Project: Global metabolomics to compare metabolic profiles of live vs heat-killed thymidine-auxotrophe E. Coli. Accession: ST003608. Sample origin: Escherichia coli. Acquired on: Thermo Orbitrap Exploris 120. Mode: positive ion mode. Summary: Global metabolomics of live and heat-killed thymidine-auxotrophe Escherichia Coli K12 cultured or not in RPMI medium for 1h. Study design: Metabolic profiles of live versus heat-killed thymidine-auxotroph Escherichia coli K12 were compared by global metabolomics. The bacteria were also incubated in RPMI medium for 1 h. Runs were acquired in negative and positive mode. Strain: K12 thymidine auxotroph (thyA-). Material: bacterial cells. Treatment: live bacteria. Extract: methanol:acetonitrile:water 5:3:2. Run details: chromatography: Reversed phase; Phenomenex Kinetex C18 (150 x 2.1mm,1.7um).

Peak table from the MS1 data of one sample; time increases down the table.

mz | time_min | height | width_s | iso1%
200.000 | 3.79 | 8.5e5 | 6 | -
213.946 | 3.79 | 5.7e5 | 4 | -
213.983 | 3.79 | 5.6e5 | 4 | -
168.484 | 3.79 | 5.5e5 | 2 | -
98.015 | 3.79 | 5.3e5 | 8 | -
184.989 | 3.79 | 4.0e5 | 4 | -
119.515 | 3.79 | 3.9e5 | 3 | -
125.964 | 3.79 | 3.6e5 | 7 | -
191.001 | 3.79 | 3.4e5 | 2 | -
142.967 | 3.79 | 3.0e5 | 2 | -
168.999 | 3.79 | 2.3e5 | 1 | -
165.983 | 3.80 | 9.8e5 | 5 | -
142.959 | 3.80 | 8.1e5 | 6 | -
119.029 | 3.80 | 6.9e5 | 4 | -
131.930 | 3.80 | 5.1e5 | 6 | -
277.860 | 3.80 | 5.0e5 | 6 | -
77.001 | 3.80 | 3.4e5 | 4 | -
72.937 | 3.80 | 2.9e5 | 4 | -
94.546 | 3.80 | 2.1e5 | 6 | -
140.951 | 3.80 | 7.9e5 | 5 | -
161.494 | 3.80 | 2.5e5 | 1 | -
117.024 | 3.80 | 2.1e5 | 2 | -
78.500 | 3.80 | 1.9e5 | 2 | -
117.530 | 3.81 | 5.5e5 | 4 | -
295.249 | 3.81 | 3.9e5 | 3 | -
149.988 | 3.81 | 3.7e5 | 5 | -
154.979 | 3.81 | 3.4e5 | 4 | -
113.961 | 3.81 | 3.0e5 | 2 | -
196.994 | 3.81 | 2.4e5 | 5 | -
98.016 | 3.81 | 5.1e5 | 9 | -
156.011 | 3.81 | 4.9e5 | 7 | -
295.871 | 3.81 | 3.4e5 | 9 | -
114.964 | 3.82 | 9.4e5 | 11 | -
89.011 | 3.82 | 5.2e5 | 7 | -
156.976 | 3.82 | 7.1e5 | 4 | -
69.494 | 3.82 | 3.4e5 | 4 | -
199.975 | 3.82 | 2.7e5 | 3 | -
137.987 | 3.83 | 5.6e5 | 6 | -
320.884 | 3.83 | 5.4e5 | 3 | -
107.518 | 3.83 | 4.8e5 | 11 | -
114.967 | 3.83 | 8.6e5 | 11 | -
172.006 | 3.83 | 6.5e5 | 11 | -
174.021 | 3.83 | 5.4e5 | 11 | -
184.485 | 3.83 | 3.0e5 | 5 | -
219.019 | 3.83 | 2.2e5 | 3 | -
396.903 | 3.83 | 5.8e5 | 6 | -
117.026 | 3.83 | 1.9e5 | 3 | -
203.081 | 3.84 | 5.0e5 | 9 | -
259.894 | 3.84 | 3.5e5 | 4 | -
157.006 | 3.84 | 2.5e5 | 2 | -
199.029 | 3.84 | 2.3e5 | 7 | -
282.910 | 3.84 | 9.0e5 | 6 | -
154.986 | 3.84 | 3.6e5 | 5 | -
241.884 | 3.84 | 2.8e5 | 6 | -
173.030 | 3.84 | 1.8e5 | 6 | -
100.932 | 3.84 | 1.8e5 | 3 | -
129.979 | 3.86 | 3.7e5 | 14 | -
247.943 | 3.86 | 2.3e5 | 11 | -
161.970 | 3.86 | 1.8e5 | 2 | -
78.999 | 3.86 | 1.6e5 | 3 | -
167.986 | 3.86 | 1.6e5 | 3 | -
153.998 | 3.86 | 1.6e5 | 5 | -
143.959 | 3.87 | 4.1e5 | 5 | -
464.723 | 3.87 | 2.4e5 | 6 | -
95.044 | 3.87 | 2.1e5 | 12 | -
119.029 | 3.87 | 5.0e5 | 5 | -
122.964 | 3.87 | 2.9e5 | 6 | -
149.988 | 3.87 | 2.5e5 | 4 | -
67.996 | 3.87 | 2.2e5 | 3 | -
154.994 | 3.87 | 3.9e5 | 5 | -
119.025 | 3.87 | 3.8e5 | 10 | -
125.536 | 3.87 | 2.3e5 | 2 | -
196.994 | 3.87 | 1.6e5 | 2 | -
160.973 | 3.88 | 2.1e5 | 6 | -
69.495 | 3.88 | 2.1e5 | 4 | -
160.970 | 3.88 | 1.9e5 | 5 | -
154.992 | 3.88 | 9.0e5 | 2 | -
158.003 | 3.88 | 7.9e5 | 28 | -
151.035 | 3.88 | 2.2e5 | 8 | -
79.018 | 3.88 | 1.4e5 | 2 | -
98.016 | 3.89 | 4.8e5 | 5 | -
96.961 | 3.89 | 2.4e5 | 2 | -
166.991 | 3.89 | 2.0e5 | 4 | -
111.549 | 3.89 | 1.3e5 | 5 | -
83.060 | 3.89 | 2.8e5 | 2 | -
91.009 | 3.89 | 2.4e5 | 3 | -
425.215 | 3.89 | 1.7e5 | 7 | -
113.961 | 3.90 | 2.2e5 | 1 | -
77.001 | 3.90 | 2.2e5 | 5 | -
355.876 | 3.90 | 2.2e5 | 4 | -
149.940 | 3.90 | 1.4e5 | 6 | -
182.980 | 3.91 | 3.4e5 | 5 | -
120.037 | 3.91 | 2.6e5 | 3 | -
133.530 | 3.91 | 1.7e5 | 5 | -
115.964 | 3.91 | 1.0e6 | 2 | -
196.017 | 3.91 | 7.6e5 | 7 | -
203.463 | 3.91 | 2.3e5 | 3 | -
161.970 | 3.91 | 1.8e5 | 4 | -
123.041 | 3.91 | 1.2e5 | 8 | -
73.532 | 3.92 | 2.4e5 | 5 | -
200.991 | 3.92 | 1.4e5 | 4 | -
118.529 | 3.92 | 1.1e5 | 3 | -
154.992 | 3.92 | 6.2e5 | 3 | -
118.538 | 3.92 | 2.2e5 | 4 | -
131.023 | 3.92 | 1.9e5 | 6 | -
150.128 | 3.92 | 1.8e5 | 7 | -
92.504 | 3.92 | 1.7e5 | 1 | -
187.959 | 3.92 | 1.5e5 | 2 | -
141.955 | 3.92 | 1.2e5 | 4 | -
134.477 | 3.92 | 9.2e4 | 2 | -
312.943 | 3.92 | 1.1e5 | 2 | -
94.546 | 3.93 | 2.3e5 | 3 | -
137.038 | 3.93 | 1.5e5 | 2 | -
175.492 | 3.93 | 1.5e5 | 4 | -
100.932 | 3.93 | 1.4e5 | 2 | -
170.096 | 3.93 | 1.4e5 | 3 | -
202.009 | 3.93 | 1.2e5 | 9 | -
173.959 | 3.93 | 1.1e5 | 3 | -
119.029 | 3.94 | 3.6e5 | 7 | -
131.035 | 3.94 | 3.1e5 | 1 | -
184.989 | 3.94 | 1.5e5 | 2 | -
206.938 | 3.94 | 9.1e4 | 3 | -
141.995 | 3.94 | 8.3e4 | 3 | -
101.012 | 3.94 | 1.7e5 | 2 | -
264.873 | 3.94 | 1.5e5 | 3 | -
94.547 | 3.94 | 1.5e5 | 2 | -
154.475 | 3.94 | 1.1e5 | 2 | -
227.983 | 3.95 | 7.4e5 | 14 | -
146.973 | 3.95 | 1.8e5 | 8 | -
109.516 | 3.95 | 1.1e5 | 8 | -
363.790 | 3.95 | 1.7e5 | 7 | -
167.986 | 3.95 | 1.0e5 | 4 | -
109.524 | 3.96 | 8.2e5 | 4 | -
154.992 | 3.96 | 5.2e5 | 1 | -
131.035 | 3.96 | 2.8e5 | 1 | -
185.984 | 3.96 | 8.9e4 | 2 | -
271.895 | 3.96 | 8.5e4 | 2 | -
449.814 | 3.97 | 2.0e5 | 10 | -
154.986 | 3.97 | 1.8e5 | 2 | -
288.893 | 3.97 | 1.4e5 | 5 | -
121.966 | 3.97 | 1.2e5 | 2 | -
113.518 | 3.97 | 1.1e5 | 4 | -
199.001 | 3.97 | 1.0e5 | 4 | -
191.001 | 3.97 | 2.2e5 | 3 | -
200.991 | 3.97 | 2.0e5 | 12 | -
136.463 | 3.97 | 1.3e5 | 5 | -
101.012 | 3.97 | 1.1e5 | 5 | -
177.974 | 3.97 | 1.0e5 | 2 | -
181.988 | 3.97 | 1.0e5 | 10 | -
172.995 | 3.97 | 9.3e4 | 2 | -
170.985 | 3.97 | 8.6e4 | 3 | -
114.972 | 3.97 | 1.7e5 | 9 | -
148.472 | 3.97 | 1.6e5 | 4 | -
184.989 | 3.97 | 1.2e5 | 9 | -
83.536 | 3.97 | 1.0e5 | 4 | -
87.506 | 3.97 | 9.2e4 | 4 | -
195.102 | 3.97 | 8.4e4 | 5 | -
404.816 | 3.98 | 4.4e5 | 17 | -
131.035 | 3.98 | 3.1e5 | 1 | -
184.961 | 3.98 | 3.0e5 | 12 | -
146.961 | 3.98 | 2.8e5 | 16 | -
302.896 | 3.98 | 2.0e5 | 13 | -
72.937 | 3.98 | 1.7e5 | 2 | -
196.994 | 3.98 | 1.2e5 | 5 | -
248.902 | 3.98 | 1.1e5 | 5 | -
381.800 | 3.98 | 1.1e5 | 7 | -
345.931 | 3.98 | 7.5e4 | 2 | -
111.985 | 3.98 | 4.9e5 | 22 | -
199.013 | 3.98 | 2.1e5 | 16 | -
181.996 | 3.98 | 1.8e5 | 8 | -
155.978 | 3.98 | 1.2e5 | 7 | -
127.457 | 3.98 | 1.2e5 | 5 | -
122.097 | 3.98 | 1.0e5 | 1 | -
173.959 | 3.98 | 9.7e4 | 5 | -
242.035 | 3.99 | 7.8e5 | 12 | -
170.469 | 3.99 | 2.6e5 | 1 | -
274.901 | 3.99 | 1.6e5 | 5 | -
394.788 | 3.99 | 1.1e5 | 2 | -
402.821 | 3.99 | 9.0e4 | 6 | -
299.913 | 3.99 | 6.9e5 | 21 | -
112.520 | 3.99 | 5.2e5 | 6 | -
258.886 | 3.99 | 2.4e5 | 10 | -
187.960 | 3.99 | 2.1e5 | 13 | -
154.994 | 3.99 | 1.8e5 | 7 | -
190.004 | 3.99 | 1.4e5 | 16 | -
138.480 | 3.99 | 1.4e5 | 4 | -
145.035 | 3.99 | 1.2e5 | 8 | -
354.932 | 3.99 | 1.1e5 | 3 | -
91.009 | 3.99 | 1.1e5 | 5 | -
126.956 | 3.99 | 1.1e5 | 10 | -
494.812 | 3.99 | 9.1e4 | 7 | -
214.040 | 3.99 | 8.1e4 | 3 | -
121.023 | 4.00 | 9.5e4 | 4 | -
341.924 | 4.00 | 9.2e4 | 2 | -
135.970 | 4.00 | 7.7e4 | 2 | -
130.159 | 4.00 | 7.4e4 | 5 | -
89.011 | 4.00 | 2.2e5 | 2 | -
194.458 | 4.00 | 1.5e5 | 7 | -
154.475 | 4.00 | 1.2e5 | 4 | -
145.985 | 4.00 | 1.1e5 | 6 | -
